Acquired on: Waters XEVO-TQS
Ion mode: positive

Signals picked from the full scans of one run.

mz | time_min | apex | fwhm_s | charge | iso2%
388.570 | 13.09 | 1.8e7 | 46 | 2 | -
387.814 | 13.09 | 1.7e7 | 46 | - | -
387.751 | 13.09 | 1.6e7 | 42 | - | -
268.463 | 13.09 | 1.3e7 | 76 | - | -
387.688 | 13.09 | 1.1e7 | 48 | - | -
268.526 | 13.09 | 1.1e7 | 70 | - | -
267.769 | 13.09 | 1.0e7 | 64 | - | -
346.225 | 13.09 | 9.2e6 | 74 | 2 | -
346.351 | 13.09 | 8.6e6 | 74 | - | -
346.036 | 13.09 | 8.5e6 | 74 | - | -
90.671 | 13.09 | 8.0e6 | 76 | - | -
389.326 | 13.09 | 7.9e6 | 54 | - | -
389.389 | 13.09 | 7.4e6 | 42 | - | -
345.910 | 13.09 | 7.4e6 | 74 | - | -
389.452 | 13.09 | 6.7e6 | 40 | - | -
430.410 | 13.09 | 6.0e6 | 66 | - | -
347.800 | 13.09 | 5.8e6 | 58 | - | -
373.888 | 13.09 | 5.5e6 | 48 | - | -
362.987 | 13.09 | 5.4e6 | 58 | - | -
241.427 | 13.09 | 5.0e6 | 50 | - | -
267.643 | 13.09 | 4.7e6 | 18 | - | -
457.189 | 13.09 | 4.4e6 | 12 | - | -
366.390 | 13.09 | 4.2e6 | 12 | - | -
459.898 | 13.12 | 2.2e7 | 22 | - | -
388.255 | 13.12 | 2.2e7 | 46 | 2 | -
388.444 | 13.12 | 2.1e7 | 46 | 2 | -
457.630 | 13.12 | 2.0e7 | 26 | - | -
388.507 | 13.12 | 2.0e7 | 44 | 2 | -
387.877 | 13.12 | 1.8e7 | 42 | - | -
460.024 | 13.12 | 1.8e7 | 28 | - | -
268.211 | 13.12 | 1.4e7 | 62 | - | -
326.249 | 13.12 | 1.4e7 | 68 | - | -
268.022 | 13.12 | 1.3e7 | 70 | - | -
325.997 | 13.12 | 1.2e7 | 64 | - | -
346.162 | 13.12 | 8.2e6 | 84 | 2 | -
334.882 | 13.12 | 8.0e6 | 74 | - | -
345.973 | 13.12 | 7.9e6 | 82 | - | -
374.455 | 13.12 | 7.6e6 | 54 | - | -
374.392 | 13.12 | 7.3e6 | 50 | - | -
374.140 | 13.12 | 7.2e6 | 62 | 2 | -
374.266 | 13.12 | 7.2e6 | 54 | - | -
374.329 | 13.12 | 7.2e6 | 54 | - | -
374.203 | 13.12 | 7.2e6 | 58 | - | -
389.578 | 13.12 | 6.8e6 | 32 | - | -
335.387 | 13.12 | 6.8e6 | 62 | - | -
374.014 | 13.12 | 6.7e6 | 54 | - | -
430.473 | 13.12 | 6.5e6 | 36 | - | -
373.825 | 13.12 | 5.9e6 | 40 | - | -
363.302 | 13.12 | 5.8e6 | 40 | - | -
485.606 | 13.12 | 5.4e6 | 18 | - | -
485.669 | 13.15 | 2.7e7 | 24 | - | -
268.337 | 13.15 | 1.3e7 | 58 | - | -
334.756 | 13.15 | 1.3e7 | 72 | - | -
335.324 | 13.15 | 6.9e6 | 66 | - | -
389.515 | 13.15 | 6.3e6 | 48 | - | -
374.077 | 13.15 | 6.3e6 | 54 | - | -
335.008 | 13.15 | 6.2e6 | 64 | - | -
374.518 | 13.15 | 5.9e6 | 46 | - | -
373.951 | 13.15 | 5.2e6 | 50 | - | -
366.327 | 13.15 | 4.2e6 | 10 | - | -
402.748 | 13.15 | 3.9e6 | 12 | - | -
487.937 | 13.19 | 1.9e7 | 34 | 2 | -
488.000 | 13.19 | 1.6e7 | 42 | 2 | -
488.063 | 13.19 | 1.5e7 | 40 | 2 | -
359.521 | 13.19 | 6.2e6 | 42 | - | -
268.652 | 13.19 | 5.3e6 | 60 | - | -
335.576 | 13.19 | 4.6e6 | 22 | - | -
362.798 | 13.22 | 1.0e7 | 60 | - | -
362.861 | 13.22 | 7.3e6 | 60 | - | -
488.819 | 13.22 | 7.1e6 | 56 | - | -
362.924 | 13.22 | 6.7e6 | 48 | - | -
363.428 | 13.22 | 6.0e6 | 50 | - | -
488.882 | 13.22 | 5.1e6 | 12 | - | -
500.098 | 13.22 | 5.0e6 | 10 | - | -
114.118 | 13.22 | 4.3e6 | 14 | - | -
303.564 | 13.25 | 1.5e7 | 42 | - | -
325.934 | 13.25 | 1.2e7 | 64 | - | -
348.305 | 13.25 | 6.2e6 | 66 | - | -
401.740 | 13.25 | 6.2e6 | 40 | - | -
347.927 | 13.25 | 6.2e6 | 68 | - | -
348.431 | 13.25 | 6.1e6 | 54 | - | -
363.365 | 13.25 | 5.7e6 | 22 | - | -
325.682 | 13.25 | 5.7e6 | 22 | - | -
240.860 | 13.25 | 5.2e6 | 36 | - | -
241.112 | 13.25 | 4.9e6 | 68 | - | -
239.726 | 13.29 | 1.7e7 | 76 | - | -
268.148 | 13.29 | 1.4e7 | 68 | - | -
306.399 | 13.29 | 7.6e6 | 82 | - | -
430.095 | 13.29 | 7.0e6 | 72 | - | -
348.053 | 13.29 | 6.9e6 | 64 | - | -
430.032 | 13.29 | 6.7e6 | 70 | 2 | -
348.368 | 13.29 | 6.6e6 | 58 | - | -
402.622 | 13.29 | 5.9e6 | 62 | - | -
429.843 | 13.29 | 5.4e6 | 78 | - | -
90.545 | 13.29 | 4.6e6 | 36 | - | -
347.107 | 13.29 | 4.5e6 | 18 | - | -
240.797 | 13.29 | 4.5e6 | 26 | - | -
325.808 | 13.32 | 1.0e7 | 74 | - | -
91.175 | 13.32 | 1.0e7 | 66 | - | -
325.745 | 13.32 | 8.6e6 | 68 | - | -
